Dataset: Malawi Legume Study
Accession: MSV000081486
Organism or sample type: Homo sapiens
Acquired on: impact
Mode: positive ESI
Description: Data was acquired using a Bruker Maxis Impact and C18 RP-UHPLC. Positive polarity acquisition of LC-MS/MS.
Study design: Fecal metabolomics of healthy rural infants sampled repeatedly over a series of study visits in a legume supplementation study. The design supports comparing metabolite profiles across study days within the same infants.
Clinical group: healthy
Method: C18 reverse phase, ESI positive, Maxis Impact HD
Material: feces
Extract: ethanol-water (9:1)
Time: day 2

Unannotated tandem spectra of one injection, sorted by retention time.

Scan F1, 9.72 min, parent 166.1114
intense | 124.086
moderate | 125.084
faint | 83.062; 148.088

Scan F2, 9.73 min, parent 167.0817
intense | 124.087
moderate | 125.080
faint | 84.044; 126.068; 149.084

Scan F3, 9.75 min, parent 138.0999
intense | 138.102
faint | 96.055; 98.055; 120.080; 123.090; 135.124; 136.058

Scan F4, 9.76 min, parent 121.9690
intense | 121.966
faint | 95.062

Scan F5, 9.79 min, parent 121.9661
intense | 121.966
faint | 95.059; 103.954

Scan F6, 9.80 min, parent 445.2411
intense | 445.237
moderate | 443.334
faint | 107.114; 144.083; 160.022; 171.028; 177.029; 177.164; 179.063; 180.065; 234.093; 237.150; 242.921; 259.032; 287.105; 315.090; 315.342; 317.099; 323.129; 333.104; 336.183; 339.175; 371.162; 372.155; 389.168; 399.234; 400.247; 443.224

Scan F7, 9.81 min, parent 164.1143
intense | 124.087
moderate | 83.061; 105.033; 123.090; 148.087
faint | 90.981; 107.041; 107.062; 122.069; 125.082; 135.093; 144.021; 148.054; 149.078

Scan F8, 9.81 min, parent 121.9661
intense | 121.966
faint | 94.067; 98.951; 99.071; 103.956

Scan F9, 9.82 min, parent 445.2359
intense | 445.236
moderate | 443.335
faint | 79.052; 90.978; 135.080; 138.059; 147.047; 177.028; 181.071; 193.086; 195.104; 225.075; 233.031; 233.061; 237.145; 239.081; 259.028; 271.110; 299.059; 303.002; 311.116; 315.091; 316.097; 332.204; 333.112; 389.177; 399.236; 443.233

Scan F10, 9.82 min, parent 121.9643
intense | 121.966
faint | 94.062; 98.951; 106.065

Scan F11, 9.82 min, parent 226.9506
intense | 90.977
moderate | 125.112; 158.962; 178.809
faint | 119.977; 147.104; 148.063; 151.032; 158.874; 161.967; 170.076; 199.077; 204.994; 225.108

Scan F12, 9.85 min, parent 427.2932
intense | 101.074; 123.115; 152.996; 181.078; 185.798; 216.922; 226.956; 239.127; 303.119; 340.157; 351.174; 360.961; 379.219; 393.273; 425.148; 425.211; 425.320
moderate | 123.044; 179.103; 193.117; 195.097; 233.027; 236.129; 237.107; 246.060; 296.897; 329.121; 425.257

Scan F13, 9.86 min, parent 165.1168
intense | 124.086; 165.113
moderate | 148.086
faint | 83.062; 125.068; 125.091

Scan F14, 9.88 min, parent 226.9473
intense | 90.976
moderate | 158.962
faint | 142.997; 146.069; 148.091; 162.994; 181.974; 183.093; 184.022; 184.986; 186.986; 204.024; 209.113

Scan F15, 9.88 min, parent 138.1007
intense | 138.102
faint | 97.081; 121.078; 122.091; 123.081

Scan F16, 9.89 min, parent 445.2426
intense | 443.333
moderate | 123.040; 179.067; 289.114; 315.099; 341.196; 389.181; 443.216
faint | 97.079; 99.043; 105.066; 148.009; 178.115; 198.056; 256.002; 256.229; 279.981; 287.123; 330.828; 333.112; 338.112; 371.144; 374.101; 391.170; 398.920; 399.239; 442.363; 443.003

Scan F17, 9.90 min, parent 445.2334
intense | 445.235
moderate | 443.335
faint | 87.052; 107.965; 133.088; 163.078; 170.033; 177.025; 179.066; 183.067; 250.145; 259.035; 271.109; 287.097; 315.102; 343.155; 359.208; 360.204; 379.181; 389.171; 389.231; 399.226; 399.256; 399.930; 404.989; 443.197; 443.228; 443.286

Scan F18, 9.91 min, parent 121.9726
intense | 80.939; 83.062; 95.067; 98.950; 103.959; 105.947; 106.063

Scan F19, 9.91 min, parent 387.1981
intense | 387.198
moderate | 385.249; 385.287
faint | 90.979; 123.046; 133.088; 153.086; 163.067; 168.075; 177.088; 181.079; 184.108; 195.099; 197.075; 197.112; 218.916; 233.006; 239.093; 255.122; 272.983; 301.108; 309.203; 325.026; 325.203; 327.260; 341.135; 341.191; 385.178

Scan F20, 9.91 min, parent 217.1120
intense | 163.085; 176.125; 199.093
moderate | 80.949; 135.084; 135.108; 145.089; 156.082; 164.110; 172.094; 174.098; 177.077; 178.063; 190.140; 214.122; 215.128

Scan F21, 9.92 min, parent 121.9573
intense | 98.950; 103.954

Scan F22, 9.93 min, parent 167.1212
intense | 124.087
moderate | 125.085
faint | 125.071; 126.100; 148.081

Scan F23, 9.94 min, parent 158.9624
intense | 90.977

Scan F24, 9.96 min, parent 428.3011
intense | 123.037; 226.950
moderate | 87.083; 95.049; 101.070; 103.034; 121.063; 122.036; 137.057; 138.057; 140.065; 170.033; 173.113; 183.036; 195.104; 197.076; 223.099; 237.110; 269.129; 276.178; 279.153; 311.296; 317.153; 343.781; 426.144; 426.208; 426.248

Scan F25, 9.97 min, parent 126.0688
intense | 126.067
moderate | 108.060; 124.082
faint | 84.052; 84.066; 85.041; 116.965; 123.966

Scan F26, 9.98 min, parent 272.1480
intense | 230.140; 272.149
moderate | 135.004; 205.074; 231.114
faint | 148.086; 149.071; 160.075; 175.108; 189.103; 190.115; 206.010; 228.149; 229.222; 232.132; 239.123; 245.171; 256.259; 257.059; 257.126; 257.145; 269.877; 270.242; 270.283

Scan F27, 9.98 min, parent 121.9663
intense | 121.966
faint | 76.060; 96.058; 98.952; 108.943

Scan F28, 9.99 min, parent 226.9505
intense | 90.977; 158.963
faint | 226.950

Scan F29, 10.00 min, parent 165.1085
intense | 124.087; 165.112
moderate | 148.086
faint | 83.061; 84.051; 85.038; 107.063; 123.075; 123.092; 125.090

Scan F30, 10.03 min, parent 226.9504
intense | 90.977
moderate | 158.964

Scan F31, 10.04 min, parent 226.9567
intense | 90.977; 158.964
moderate | 108.987
faint | 129.043; 132.004; 139.086; 143.958; 145.064; 161.969; 184.026; 184.980; 188.114; 198.101; 198.118; 226.955

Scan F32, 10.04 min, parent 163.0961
intense | 163.097
moderate | 124.083; 148.087
faint | 83.063; 90.977; 105.034; 107.062; 116.968; 117.975; 135.005; 135.093; 136.048; 146.070

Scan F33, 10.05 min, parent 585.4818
intense | 582.370; 585.488
moderate | 582.865
faint | 82.944; 111.113; 113.054; 133.090; 135.004; 164.115; 169.078; 195.970; 206.138; 209.080; 217.049; 244.026; 253.907; 263.249; 287.691; 337.053; 338.107; 482.990; 565.896; 581.972; 582.022; 582.248; 583.098; 583.373; 583.890

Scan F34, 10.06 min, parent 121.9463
intense | 98.950
moderate | 80.940; 103.957; 107.066

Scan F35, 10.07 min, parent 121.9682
intense | 121.965
faint | 82.063; 100.949; 103.953; 108.943

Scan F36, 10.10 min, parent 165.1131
intense | 124.086; 165.111
moderate | 83.061; 125.082; 148.087
faint | 84.043; 88.974; 107.061; 125.107; 149.075

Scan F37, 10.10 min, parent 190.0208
intense | 104.009
moderate | 87.977; 105.003; 108.063; 121.073; 122.019; 123.073; 125.074; 131.056; 133.073; 147.011; 147.091; 147.113; 148.009; 148.064; 148.086; 149.078; 150.107; 151.140; 162.101; 172.090; 173.081; 173.105; 174.114

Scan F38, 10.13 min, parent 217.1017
intense | 217.104
moderate | 90.977
faint | 80.948; 82.945; 103.038; 132.078; 134.096; 148.011; 157.053; 158.064; 159.089; 171.948; 174.057; 177.140; 189.118; 189.818; 190.086; 200.135; 201.108

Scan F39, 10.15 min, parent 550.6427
intense | 80.946; 104.010; 123.044; 191.005; 203.128; 226.951; 233.027; 239.186; 283.109; 305.205; 326.965; 327.180; 335.170; 337.101; 338.100; 339.108; 365.140; 368.949; 374.183; 376.939; 436.941; 447.088; 491.316; 501.984; 547.363; 548.351; 548.434; 548.468

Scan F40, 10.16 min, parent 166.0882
intense | 124.086
moderate | 125.083; 148.087
faint | 81.039; 83.061; 107.058; 123.091; 149.089

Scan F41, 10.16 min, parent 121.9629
intense | 121.966
faint | 83.061; 108.943

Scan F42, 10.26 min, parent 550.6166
intense | 90.978; 105.005; 130.089; 134.085; 158.965; 167.019; 233.022; 234.021; 237.095; 238.120; 269.051; 273.030; 287.176; 296.328; 299.348; 304.157; 305.133; 307.145; 418.986; 422.971; 467.403; 481.270; 481.327; 487.399; 504.916; 509.887; 547.446; 548.315

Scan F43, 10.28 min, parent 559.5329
intense | 226.954; 557.377
moderate | 90.972; 171.028; 175.130; 191.008; 200.951; 245.221; 286.041; 287.168; 294.139; 299.151; 311.790; 331.210; 331.339; 337.081; 338.100; 381.154; 419.256; 443.945; 448.953; 468.789; 498.392; 526.753; 556.383; 557.300; 557.414; 557.446

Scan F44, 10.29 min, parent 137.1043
intense | 96.082; 97.076; 109.075; 120.081; 121.089; 123.076

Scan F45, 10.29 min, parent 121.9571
intense | 80.941; 86.950; 118.939

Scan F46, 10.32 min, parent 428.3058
intense | 226.950
moderate | 90.978; 123.040; 158.954; 181.082; 191.013; 276.033; 426.272; 428.306
faint | 91.981; 101.071; 122.095; 123.080; 125.098; 137.058; 156.016; 157.094; 170.960; 196.064; 227.952; 259.002; 273.132; 314.172; 342.946; 354.998; 372.149; 380.077; 426.214

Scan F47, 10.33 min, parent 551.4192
intense | 173.134; 237.109; 472.377
moderate | 101.069; 117.070; 158.104; 170.094; 183.059; 185.114; 200.122; 201.155; 205.159; 211.028; 283.054; 285.122; 322.169; 323.158; 341.011; 402.022; 405.179; 422.719; 475.990; 492.237; 503.118; 504.976; 533.276; 548.838; 549.408

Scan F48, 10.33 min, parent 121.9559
intense | 80.940; 90.921
moderate | 83.060; 98.954; 103.955; 107.056

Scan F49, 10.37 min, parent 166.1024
intense | 124.087
moderate | 125.082; 148.087
faint | 84.046; 85.039; 149.071

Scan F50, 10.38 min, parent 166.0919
intense | 124.087
moderate | 125.084
faint | 83.058; 148.086

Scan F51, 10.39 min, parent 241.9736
intense | 90.975; 106.948; 133.077; 159.054; 173.016; 173.990; 175.035; 195.973; 200.102; 213.983
moderate | 201.115; 214.111; 219.020; 221.021
